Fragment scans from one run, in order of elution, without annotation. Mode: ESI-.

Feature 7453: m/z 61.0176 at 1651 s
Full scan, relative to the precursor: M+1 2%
- 60.9881 | 9
- 60.9926 | 4
- 61.0176 | 100

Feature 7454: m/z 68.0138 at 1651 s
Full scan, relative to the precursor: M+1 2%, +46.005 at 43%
- 50.0030 | 59
- 65.9981 | 2
- 68.0138 | 100

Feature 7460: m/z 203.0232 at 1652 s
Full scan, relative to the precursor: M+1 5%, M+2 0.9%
- 59.0133 | 100
- 60.0167 | 2
- 61.0176 | 3
- 159.0334 | 7
- 161.0127 | 3
- 203.0231 | 6

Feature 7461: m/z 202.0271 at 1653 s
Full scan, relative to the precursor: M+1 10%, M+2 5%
- 59.0133 | 100
- 60.0167 | 13
- 158.0363 | 5
- 160.0156 | 2
- 202.0271 | 6

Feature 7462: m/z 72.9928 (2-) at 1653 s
- 51.8948 | 1
- 58.0345 | 1
- 58.2087 | 1
- 62.5728 | 1
- 70.0716 | 1
- 70.3367 | 1
- 72.9928 | 100
- 76.6786 | 1
- 77.4160 | 1

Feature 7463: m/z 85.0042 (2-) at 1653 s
- 50.6971 | 1
- 53.8459 | 1
- 54.1982 | 1
- 54.7281 | 1
- 56.6375 | 1
- 57.9929 | 8
- 59.0133 | 4
- 66.6493 | 1
- 66.6976 | 1
- 67.1180 | 1
- 81.5966 | 1
- 85.0042 | 100
- 91.6321 | 2
- 102.9721 | 1

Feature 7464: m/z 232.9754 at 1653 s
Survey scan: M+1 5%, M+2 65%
- 59.0133 | 100
- 114.9889 | 1
- 144.9960 | 1
- 156.9994 | 4
- 170.9792 | 3
- 172.9945 | 12
- 188.9858 | 5
- 214.9146 | 5

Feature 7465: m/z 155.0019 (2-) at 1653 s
- 50.4693 | 19
- 52.2067 | 19
- 59.0132 | 100
- 59.8752 | 19
- 72.8333 | 20
- 83.6162 | 22
- 85.9906 | 22
- 89.4201 | 23
- 90.9746 | 23
- 91.6334 | 31
- 93.9451 | 19
- 95.0501 | 31
- 105.5093 | 21
- 111.0816 | 29
- 149.3739 | 24
- 157.8602 | 24
- 166.5541 | 32
- 167.3136 | 23
- 172.9584 | 94

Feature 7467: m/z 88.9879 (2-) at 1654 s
- 56.0893 | 5
- 56.7899 | 4
- 57.1712 | 4
- 57.3643 | 4
- 59.0133 | 100
- 60.5924 | 4
- 60.6864 | 4
- 60.9926 | 38
- 62.5837 | 4
- 76.2580 | 5
- 82.4232 | 4
- 88.9880 | 11

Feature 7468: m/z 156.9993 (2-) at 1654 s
- 57.0340 | 2
- 59.0133 | 25
- 72.9927 | 7
- 74.9934 | 1
- 75.0084 | 5
- 77.7672 | 1
- 82.9988 | 1
- 90.9901 | 1
- 96.4408 | 1
- 97.0659 | 5
- 97.9862 | 1
- 113.0609 | 2
- 113.0973 | 2
- 114.9888 | 100
- 115.8588 | 1
- 117.0045 | 4
- 117.3503 | 1
- 139.0766 | 7
- 154.6320 | 1
- 156.9995 | 59
- 166.7852 | 1

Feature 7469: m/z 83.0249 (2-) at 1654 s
- 65.0140 | 7
- 65.1165 | 3
- 66.9531 | 3
- 66.9587 | 3
- 68.1410 | 3
- 68.4859 | 3
- 74.9728 | 3
- 83.0249 | 100
- 87.1684 | 3
- 88.3499 | 4
- 91.6321 | 3

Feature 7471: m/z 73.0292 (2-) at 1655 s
- 55.7146 | 1
- 68.8188 | 1
- 69.0617 | 1
- 69.1596 | 1
- 73.0292 | 100
- 75.1337 | 1
- 80.5647 | 1

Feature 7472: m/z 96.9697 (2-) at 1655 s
- 78.9588 | 100
- 96.9697 | 20

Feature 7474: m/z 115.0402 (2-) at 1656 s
- 51.6712 | 2
- 59.0133 | 18
- 59.6059 | 2
- 66.8652 | 2
- 71.0136 | 9
- 71.0499 | 100
- 72.9927 | 4
- 73.0292 | 2
- 73.0404 | 5
- 74.9934 | 4
- 91.6338 | 3
- 97.0294 | 13
- 102.7129 | 2
- 115.0402 | 61
- 119.0054 | 2

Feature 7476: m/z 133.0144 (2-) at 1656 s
- 53.7873 | 1
- 56.2240 | 1
- 59.0721 | 1
- 71.0135 | 47
- 71.8818 | 1
- 72.9928 | 10
- 74.9946 | 1
- 76.9697 | 3
- 77.3773 | 1
- 79.0617 | 1
- 82.3070 | 1
- 89.0244 | 7
- 89.5874 | 1
- 91.6332 | 2
- 94.5643 | 1
- 94.9806 | 1
- 96.5621 | 1
- 115.0038 | 100
- 128.9156 | 1
- 129.2463 | 1
- 133.0144 | 49

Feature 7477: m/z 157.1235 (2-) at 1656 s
- 53.7563 | 1
- 59.0133 | 26
- 64.3576 | 1
- 65.8870 | 1
- 68.5241 | 1
- 72.9927 | 7
- 75.0085 | 3
- 81.3328 | 1
- 81.7809 | 1
- 88.0779 | 1
- 97.0659 | 9
- 113.0608 | 5
- 113.0973 | 9
- 114.9888 | 100
- 117.0045 | 2
- 128.6663 | 1
- 129.0042 | 1
- 139.0767 | 8
- 157.1236 | 89
- 170.1845 | 1

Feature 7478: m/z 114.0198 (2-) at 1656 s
- 51.1058 | 3
- 51.6947 | 3
- 52.0186 | 7
- 61.8281 | 4
- 66.2369 | 4
- 68.9128 | 3
- 72.0086 | 8
- 72.9928 | 22
- 80.4788 | 4
- 89.7222 | 4
- 91.1275 | 4
- 91.6319 | 12
- 91.6344 | 5
- 96.0091 | 100
- 99.4281 | 4
- 114.0197 | 30
- 121.9047 | 4
- 122.4187 | 4
- 124.3298 | 3
- 126.4220 | 4
- 129.1948 | 4
- 130.1774 | 4

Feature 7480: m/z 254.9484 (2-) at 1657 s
- 62.9075 | 2
- 71.1992 | 2
- 82.8645 | 2
- 90.7623 | 2
- 96.7058 | 2
- 101.3632 | 2
- 108.7479 | 2
- 114.9282 | 2
- 119.8475 | 2
- 133.8655 | 2
- 141.1279 | 2
- 143.2897 | 2
- 178.6300 | 2
- 194.9275 | 63
- 194.9554 | 3
- 203.0812 | 2
- 212.9384 | 33
- 230.9842 | 2
- 236.9380 | 100
- 245.7827 | 2
- 246.0735 | 2
- 254.9489 | 34

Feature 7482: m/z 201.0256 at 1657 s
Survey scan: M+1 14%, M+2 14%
- 59.0133 | 100
- 157.0358 | 10
- 159.0151 | 2
- 201.0258 | 8

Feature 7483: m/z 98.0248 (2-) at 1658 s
- 50.5513 | 1
- 64.4469 | 1
- 66.0501 | 1
- 71.0135 | 1
- 73.1593 | 1
- 73.9504 | 1
- 74.1201 | 1
- 87.4853 | 1
- 90.4371 | 1
- 90.4399 | 1
- 91.6333 | 2
- 94.1936 | 1
- 98.0248 | 100
- 101.6354 | 1

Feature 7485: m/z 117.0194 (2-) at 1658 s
- 59.0134 | 4
- 71.0499 | 2
- 73.0292 | 100
- 99.0088 | 9
- 117.0195 | 26

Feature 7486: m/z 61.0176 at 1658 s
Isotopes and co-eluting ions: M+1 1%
- 60.9881 | 8
- 60.9926 | 3
- 61.0176 | 100

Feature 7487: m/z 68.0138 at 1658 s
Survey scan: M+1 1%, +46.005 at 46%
- 50.0030 | 58
- 65.9981 | 4
- 68.0138 | 100

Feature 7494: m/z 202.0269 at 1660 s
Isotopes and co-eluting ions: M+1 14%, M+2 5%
- 59.0133 | 100
- 60.0167 | 13
- 158.0364 | 6
- 160.0158 | 3
- 202.0272 | 6

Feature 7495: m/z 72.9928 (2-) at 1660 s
- 51.1678 | 1
- 66.1742 | 1
- 67.0553 | 1
- 70.3786 | 1
- 72.9928 | 100
- 89.4633 | 1

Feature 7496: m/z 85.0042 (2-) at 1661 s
- 50.3578 | 1
- 51.8917 | 1
- 57.9929 | 9
- 59.0132 | 1
- 60.5152 | 1
- 62.9901 | 1
- 64.5690 | 1
- 67.1006 | 1
- 73.3749 | 1
- 75.5643 | 1
- 85.0042 | 100
- 88.3743 | 1
- 88.7395 | 1
- 91.6318 | 3
- 91.6343 | 1
- 98.0403 | 1

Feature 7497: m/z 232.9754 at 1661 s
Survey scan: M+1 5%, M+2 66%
- 59.0133 | 100
- 114.9889 | 3
- 156.9992 | 5
- 170.9789 | 2
- 172.9944 | 12
- 188.9859 | 6
- 214.9143 | 7

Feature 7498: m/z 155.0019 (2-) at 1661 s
- 53.3706 | 43
- 58.4720 | 41
- 59.0132 | 100
- 66.9333 | 40
- 80.4321 | 41
- 84.0095 | 45
- 91.6334 | 70
- 100.2029 | 47
- 107.0507 | 45
- 114.9499 | 44
- 116.3435 | 53
- 141.8400 | 44
- 172.9580 | 97

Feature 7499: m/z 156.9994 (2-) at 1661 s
- 59.0133 | 28
- 72.9927 | 5
- 74.9934 | 1
- 75.0084 | 6
- 97.0659 | 6
- 113.0609 | 4
- 113.0972 | 7
- 114.9888 | 100
- 115.0498 | 1
- 117.0045 | 2
- 131.0150 | 1
- 131.0199 | 2
- 139.0768 | 8
- 156.9995 | 55
- 159.0150 | 1
- 165.6569 | 1
- 176.6598 | 1
- 176.7610 | 1

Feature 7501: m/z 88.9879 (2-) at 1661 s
- 51.5218 | 4
- 55.4740 | 4
- 58.0107 | 4
- 59.0133 | 100
- 60.9926 | 43
- 62.9000 | 4
- 67.0615 | 4
- 74.8866 | 4
- 88.9880 | 28
- 91.6330 | 5
- 93.7243 | 5
- 105.6141 | 5

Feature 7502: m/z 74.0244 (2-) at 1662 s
- 52.5450 | 2
- 56.4071 | 2
- 57.9929 | 54
- 58.0054 | 16
- 59.0132 | 3
- 74.0244 | 100
- 92.1289 | 4

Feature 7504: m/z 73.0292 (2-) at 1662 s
- 52.4307 | 1
- 55.6228 | 1
- 55.8969 | 1
- 57.2049 | 1
- 61.3374 | 1
- 63.1677 | 1
- 64.2394 | 1
- 68.1678 | 1
- 68.3810 | 1
- 73.0292 | 100

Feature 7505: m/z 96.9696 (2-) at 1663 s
- 78.9588 | 100
- 96.9697 | 20

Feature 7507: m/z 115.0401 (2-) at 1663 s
- 54.9878 | 2
- 59.0133 | 25
- 59.1528 | 2
- 65.9243 | 2
- 65.9507 | 2
- 68.5084 | 3
- 71.0135 | 10
- 71.0499 | 100
- 71.4791 | 2
- 72.9928 | 3
- 73.0404 | 11
- 74.4729 | 2
- 74.9936 | 5
- 75.7380 | 2
- 91.6333 | 3
- 97.0125 | 4
- 97.0294 | 19
- 104.1875 | 3
- 109.9279 | 2
- 115.0401 | 57
- 129.5421 | 2
- 134.2810 | 2

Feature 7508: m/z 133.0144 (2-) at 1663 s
- 59.0133 | 1
- 71.0135 | 38
- 72.9927 | 7
- 75.0084 | 5
- 76.9698 | 4
- 89.0243 | 6
- 94.9807 | 2
- 115.0038 | 100
- 133.0144 | 45
- 144.6187 | 1

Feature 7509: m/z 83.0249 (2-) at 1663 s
- 50.0386 | 3
- 52.3334 | 3
- 54.0088 | 4
- 62.9845 | 3
- 65.0140 | 16
- 65.9980 | 4
- 68.0012 | 7
- 79.3563 | 3
- 81.0344 | 4
- 81.2007 | 3
- 83.0249 | 100
- 91.6335 | 4
- 93.6905 | 3
- 94.6465 | 3

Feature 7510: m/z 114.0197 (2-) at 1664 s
- 52.0186 | 16
- 57.0877 | 2
- 58.0480 | 2
- 63.7947 | 2
- 72.0087 | 6
- 72.9928 | 25
- 75.2494 | 4
- 75.6182 | 3
- 78.4403 | 3
- 79.1344 | 3
- 93.4306 | 3
- 96.0091 | 100
- 99.4061 | 3
- 114.0197 | 34
- 116.2183 | 3
- 122.4343 | 3
- 122.6805 | 4
- 129.3691 | 3

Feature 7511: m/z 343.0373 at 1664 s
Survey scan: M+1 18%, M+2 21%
- 59.0133 | 69
- 101.1227 | 1
- 130.1703 | 1
- 157.0358 | 8
- 159.0151 | 4
- 159.8502 | 1
- 196.8846 | 1
- 201.0258 | 100
- 219.0182 | 2

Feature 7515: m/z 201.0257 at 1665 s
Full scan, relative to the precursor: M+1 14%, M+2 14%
- 59.0133 | 100
- 157.0358 | 11
- 159.0151 | 2
- 201.0257 | 7

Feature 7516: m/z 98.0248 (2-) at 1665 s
- 51.7309 | 1
- 56.2931 | 1
- 60.7519 | 1
- 62.7235 | 1
- 62.9632 | 1
- 67.0807 | 1
- 70.0292 | 1
- 70.6357 | 1
- 71.0134 | 1
- 71.2315 | 1
- 89.2238 | 1
- 91.6320 | 1
- 93.5975 | 1
- 94.4477 | 1
- 98.0248 | 100
- 104.0518 | 1
- 117.0518 | 1
- 117.1979 | 1
- 119.8856 | 1

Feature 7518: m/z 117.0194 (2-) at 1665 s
- 59.0133 | 4
- 71.0499 | 2
- 73.0291 | 100
- 99.0088 | 10
- 117.0194 | 26

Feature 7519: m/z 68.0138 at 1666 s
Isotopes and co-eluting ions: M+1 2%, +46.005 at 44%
- 50.0030 | 56
- 65.9981 | 3
- 66.0820 | 1
- 68.0137 | 100

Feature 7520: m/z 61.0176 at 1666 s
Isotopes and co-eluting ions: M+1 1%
- 60.9881 | 8
- 60.9926 | 4
- 61.0176 | 100

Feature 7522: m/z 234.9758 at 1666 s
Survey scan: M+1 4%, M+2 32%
- 59.0133 | 100
- 131.9728 | 8
- 174.9922 | 2
- 175.9626 | 9

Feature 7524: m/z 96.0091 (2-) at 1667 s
- 52.0186 | 30
- 54.3799 | 4
- 55.8845 | 5
- 60.3603 | 5
- 62.7598 | 4
- 63.6632 | 5
- 68.0138 | 36
- 77.2628 | 5
- 77.9693 | 40
- 87.2301 | 5
- 87.6900 | 5
- 96.0091 | 100
- 104.4811 | 6

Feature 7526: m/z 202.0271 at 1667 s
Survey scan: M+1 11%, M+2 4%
- 59.0133 | 100
- 60.0167 | 13
- 158.0365 | 6
- 160.0157 | 2
- 202.0270 | 7

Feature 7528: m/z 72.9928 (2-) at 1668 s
- 53.0116 | 1
- 57.5377 | 1
- 57.8641 | 1
- 72.9928 | 100

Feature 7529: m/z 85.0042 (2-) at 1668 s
- 51.0101 | 1
- 57.9929 | 8
- 69.6782 | 1
- 70.5895 | 1
- 71.0021 | 1
- 85.0042 | 100
- 89.4266 | 1
- 90.8780 | 1
- 91.6319 | 2
- 91.6342 | 1
- 104.0534 | 1

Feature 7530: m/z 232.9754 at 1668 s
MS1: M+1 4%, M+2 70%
- 59.0133 | 100
- 114.9889 | 1
- 156.9996 | 4
- 170.9787 | 4
- 172.9943 | 11
- 188.9859 | 6
- 214.9147 | 6

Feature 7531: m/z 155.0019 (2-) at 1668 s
- 58.7596 | 19
- 59.0133 | 100
- 83.0501 | 33
- 84.0454 | 19
- 89.0351 | 24
- 89.5372 | 20
- 91.6319 | 29
- 93.1096 | 22
- 93.5779 | 22
- 95.1773 | 21
- 107.5836 | 23
- 111.0816 | 41
- 113.0610 | 36
- 119.9057 | 22
- 123.7626 | 26
- 128.4461 | 23
- 145.8067 | 23
- 148.0733 | 24
- 163.0567 | 22
- 167.8778 | 26
- 172.8800 | 23
- 172.9576 | 28

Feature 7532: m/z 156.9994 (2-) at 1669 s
- 57.0341 | 1
- 59.0133 | 32
- 68.5186 | 1
- 69.0340 | 1
- 69.0499 | 1
- 72.9927 | 5
- 75.0084 | 5
- 87.8340 | 1
- 97.0659 | 8
- 102.1862 | 1
- 106.6123 | 1
- 113.0608 | 2
- 113.0973 | 6
- 114.9888 | 100
- 117.0045 | 2
- 118.6465 | 1
- 128.4499 | 1
- 139.0766 | 7
- 147.5951 | 1
- 156.9994 | 63
- 176.8033 | 1

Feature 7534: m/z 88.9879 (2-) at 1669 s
- 51.4823 | 4
- 56.6901 | 4
- 59.0133 | 100
- 60.9927 | 33
- 62.6418 | 4
- 71.0135 | 5
- 75.0834 | 4
- 79.0028 | 4
- 83.2490 | 4
- 83.9956 | 4
- 84.6322 | 4
- 84.8020 | 4
- 85.0219 | 5
- 88.9879 | 23
- 92.5522 | 4

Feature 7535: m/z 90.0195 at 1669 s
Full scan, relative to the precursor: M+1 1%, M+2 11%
- 58.1048 | 21
- 63.7817 | 17
- 79.4797 | 19
- 90.0195 | 100

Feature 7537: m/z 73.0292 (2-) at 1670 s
- 50.9516 | 1
- 51.0388 | 1
- 52.9069 | 1
- 55.4160 | 1
- 58.5258 | 1
- 62.4792 | 1
- 64.8574 | 1
- 69.1123 | 1
- 73.0291 | 100
- 75.4568 | 1
- 76.3315 | 1
- 83.3146 | 1
- 89.7039 | 1

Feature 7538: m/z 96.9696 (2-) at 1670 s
- 78.9588 | 100
- 96.9697 | 18

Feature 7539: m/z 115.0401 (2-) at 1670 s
- 50.0257 | 2
- 55.2354 | 2
- 56.0118 | 2
- 59.0133 | 21
- 62.7825 | 2
- 65.7227 | 2
- 69.6774 | 2
- 71.0135 | 9
- 71.0499 | 100
- 72.9928 | 3
- 73.0292 | 2
- 73.0403 | 8
- 73.5803 | 2
- 74.9935 | 4
- 75.2303 | 2
- 80.2732 | 2
- 97.0296 | 14
- 115.0401 | 58
- 125.0162 | 2

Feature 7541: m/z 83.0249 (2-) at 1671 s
- 50.2126 | 3
- 51.5607 | 3
- 53.4025 | 3
- 58.9645 | 3
- 58.9859 | 4
- 63.5291 | 3
- 63.9931 | 3
- 65.0141 | 6
- 65.3555 | 3
- 66.0392 | 3
- 66.2325 | 3
- 68.0013 | 4
- 68.6205 | 3
- 81.0344 | 5
- 83.0249 | 100
- 90.3215 | 4
- 90.4737 | 4
- 104.4734 | 4

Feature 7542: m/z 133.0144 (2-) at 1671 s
- 59.0133 | 1
- 63.4088 | 1
- 65.5446 | 1
- 71.0135 | 43
- 72.9927 | 8
- 76.9698 | 2
- 80.6002 | 1
- 84.2716 | 1
- 89.0243 | 6
- 90.9715 | 1
- 91.6342 | 1
- 104.0320 | 1
- 109.1413 | 1
- 115.0038 | 100
- 123.5934 | 1
- 130.4436 | 1
- 133.0144 | 41

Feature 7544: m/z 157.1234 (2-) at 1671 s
- 59.0133 | 30
- 66.2853 | 1
- 72.9927 | 7
- 75.0084 | 5
- 81.4190 | 1
- 91.6319 | 6
- 95.0862 | 1
- 96.7938 | 1
- 97.0658 | 6
- 107.8631 | 1
- 113.0610 | 2
- 113.0973 | 8
- 114.8770 | 1
- 114.9888 | 100
- 115.9895 | 1
- 116.1255 | 1
- 117.0047 | 2
- 120.0596 | 1
- 131.0200 | 2
- 136.9589 | 2
- 139.0767 | 8
- 157.1236 | 85

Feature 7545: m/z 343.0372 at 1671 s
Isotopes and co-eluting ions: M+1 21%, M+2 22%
- 59.0133 | 62
- 157.0358 | 8
- 159.0153 | 4
- 201.0257 | 100
- 207.8100 | 1
- 219.0187 | 1
- 286.8043 | 1

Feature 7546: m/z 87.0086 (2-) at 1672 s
- 50.5824 | 10
- 51.1162 | 10
- 53.2356 | 9
- 53.3160 | 10
- 56.0629 | 10
- 60.7250 | 10
- 65.2090 | 11
- 67.0449 | 11
- 70.2231 | 10
- 87.0087 | 100
- 94.4655 | 13

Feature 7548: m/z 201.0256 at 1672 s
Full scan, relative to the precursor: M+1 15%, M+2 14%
- 59.0133 | 100
- 157.0358 | 10
- 159.0150 | 2
- 201.0258 | 6

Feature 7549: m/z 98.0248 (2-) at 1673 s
- 53.5834 | 1
- 54.3333 | 1
- 56.3729 | 1
- 60.7074 | 1
- 62.4012 | 1
- 67.1039 | 1
- 67.2130 | 1
- 67.8155 | 1
- 72.4944 | 1
- 80.2484 | 1
- 83.1774 | 1
- 86.3588 | 1
- 91.6335 | 1
- 92.5843 | 1
- 98.0248 | 100
- 114.4297 | 1
- 117.7421 | 1

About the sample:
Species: Mus musculus
Mass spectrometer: Thermo Exactive Plus Orbitrap
This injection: genotype: wild type; material: bone marrow-derived macrophages; method: HILIC, negative mode; time: 9 h; treatment: medium control (no LPS, complete medium); chromatography: HILIC; XBridge BEH Amide (150 x 2.1mm, 2.5um)
Data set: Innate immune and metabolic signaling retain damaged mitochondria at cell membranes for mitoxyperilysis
